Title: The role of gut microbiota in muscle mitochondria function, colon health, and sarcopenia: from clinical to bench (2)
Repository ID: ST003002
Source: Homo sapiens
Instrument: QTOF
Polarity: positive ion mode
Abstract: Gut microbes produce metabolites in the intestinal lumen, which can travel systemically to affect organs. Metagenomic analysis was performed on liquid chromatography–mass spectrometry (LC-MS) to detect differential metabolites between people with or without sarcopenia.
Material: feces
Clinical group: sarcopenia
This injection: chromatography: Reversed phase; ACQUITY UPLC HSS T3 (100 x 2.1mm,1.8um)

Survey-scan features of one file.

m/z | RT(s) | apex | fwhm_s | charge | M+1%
333.203 | 509 | 5.0e2 | 23 | - | -
356.352 | 510 | 1.3e3 | 4 | - | -
349.273 | 510 | 5.3e2 | 3 | - | -
351.214 | 510 | 5.2e2 | 38 | - | -
130.159 | 510 | 4.5e2 | 10 | - | -
415.319 | 510 | 3.8e2 | 2 | - | -
392.253 | 510 | 3.6e2 | 3 | - | -
473.327 | 510 | 3.4e2 | 3 | - | -
531.329 | 510 | 3.1e2 | 2 | - | -
389.266 | 510 | 4.4e2 | 2 | - | -
415.211 | 511 | 1.2e3 | 3 | - | -
437.193 | 511 | 1.1e3 | 3 | - | -
401.287 | 511 | 9.9e2 | 3 | - | -
472.341 | 512 | 4.4e2 | 4 | - | -
384.239 | 512 | 3.2e2 | 2 | - | -
349.197 | 512 | 2.7e2 | 4 | - | -
346.258 | 512 | 3.4e2 | 15 | - | -
309.204 | 512 | 2.6e2 | 3 | - | -
207.159 | 512 | 2.4e2 | 5 | - | -
367.368 | 513 | 1.1e3 | 6 | - | -
457.330 | 513 | 4.3e2 | 20 | - | -
555.258 | 513 | 3.6e2 | 2 | - | -
158.964 | 513 | 2.7e2 | 6 | - | -
503.420 | 514 | 3.6e2 | 2 | - | -
518.321 | 514 | 6.1e2 | 4 | - | -
80.948 | 514 | 3.8e2 | 11 | - | -
307.227 | 515 | 1.2e3 | 3 | - | -
157.974 | 515 | 5.9e2 | 68 | - | -
229.141 | 515 | 3.7e2 | 18 | - | -
142.976 | 516 | 5.4e2 | 51 | - | -
475.341 | 517 | 4.9e2 | 20 | - | -
240.987 | 517 | 2.9e2 | 7 | - | -
245.151 | 518 | 1.3e3 | 3 | - | -
337.235 | 518 | 9.2e2 | 23 | - | -
445.330 | 518 | 5.3e2 | 3 | - | -
328.248 | 518 | 2.7e2 | 5 | - | -
401.287 | 518 | 2.7e2 | 2 | - | -
410.305 | 518 | 2.4e2 | 3 | - | -
498.256 | 521 | 4.5e2 | 3 | - | -
492.245 | 521 | 3.9e2 | 2 | - | -
280.236 | 521 | 2.8e2 | 3 | - | -
130.159 | 522 | 4.8e2 | 139 | - | -
309.206 | 524 | 4.3e2 | 9 | - | -
502.358 | 524 | 3.1e2 | 5 | - | -
503.332 | 524 | 2.9e2 | 6 | - | -
89.059 | 524 | 2.5e2 | 3 | - | -
177.090 | 524 | 6.7e2 | 3 | - | -
517.348 | 524 | 6.3e2 | 10 | - | -
151.075 | 524 | 4.6e2 | 3 | - | -
487.374 | 524 | 3.2e2 | 6 | - | -
373.198 | 525 | 9.3e2 | 4 | - | -
444.355 | 525 | 3.6e2 | 16 | - | -
291.195 | 525 | 9.2e2 | 5 | - | -
459.346 | 526 | 5.9e2 | 5 | - | -
158.964 | 526 | 3.4e2 | 16 | - | -
534.295 | 526 | 1.1e3 | 3 | - | -
603.297 | 526 | 3.0e2 | 2 | - | -
104.107 | 527 | 8.1e2 | 4 | - | -
595.348 | 527 | 4.4e2 | 9 | - | -
515.310 | 527 | 4.2e2 | 2 | - | -
597.281 | 527 | 3.9e2 | 4 | - | -
441.335 | 528 | 5.9e2 | 12 | - | -
502.357 | 528 | 2.9e2 | 7 | - | -
599.407 | 529 | 3.6e2 | 3 | - | -
320.228 | 530 | 3.5e2 | 33 | - | -
89.059 | 530 | 3.0e2 | 6 | - | -
151.075 | 531 | 7.7e2 | 4 | - | -
703.386 | 531 | 1.3e3 | 3 | 1 | 41
332.331 | 531 | 1.2e3 | 5 | - | -
501.354 | 532 | 9.0e2 | 21 | - | -
698.430 | 532 | 3.8e2 | 2 | - | -
449.371 | 532 | 7.4e2 | 3 | - | -
426.284 | 532 | 4.4e2 | 3 | - | -
163.076 | 533 | 1.2e3 | 4 | - | -
427.389 | 533 | 1.0e3 | 3 | - | -
522.355 | 533 | 8.4e2 | 4 | - | -
94.041 | 533 | 7.1e2 | 5 | - | -
131.049 | 533 | 3.9e2 | 2 | - | -
177.091 | 533 | 4.5e2 | 3 | - | -
341.206 | 533 | 3.9e2 | 2 | - | -
303.231 | 535 | 9.5e2 | 3 | - | -
343.224 | 535 | 5.3e2 | 4 | - | -
515.334 | 536 | 1.3e3 | 3 | - | -
475.341 | 536 | 5.1e2 | 3 | - | -
457.331 | 536 | 4.9e2 | 7 | - | -
495.344 | 538 | 1.2e3 | 3 | - | -
480.308 | 539 | 1.4e3 | 3 | 1 | 26
502.289 | 539 | 6.6e2 | 3 | - | -
499.375 | 539 | 4.9e2 | 4 | - | -
332.280 | 539 | 4.5e2 | 16 | - | -
369.290 | 539 | 3.1e2 | 4 | - | -
694.140 | 539 | 2.4e2 | 4 | - | -
405.239 | 540 | 5.0e2 | 7 | - | -
321.242 | 540 | 1.1e3 | 6 | - | -
323.258 | 540 | 8.0e2 | 3 | - | -
345.240 | 540 | 4.2e2 | 3 | - | -
279.232 | 541 | 1.5e3 | 72 | - | -
349.273 | 541 | 1.2e3 | 7 | 1 | 29
407.276 | 541 | 9.9e2 | 7 | 1 | 33
394.264 | 541 | 6.9e2 | 7 | - | -
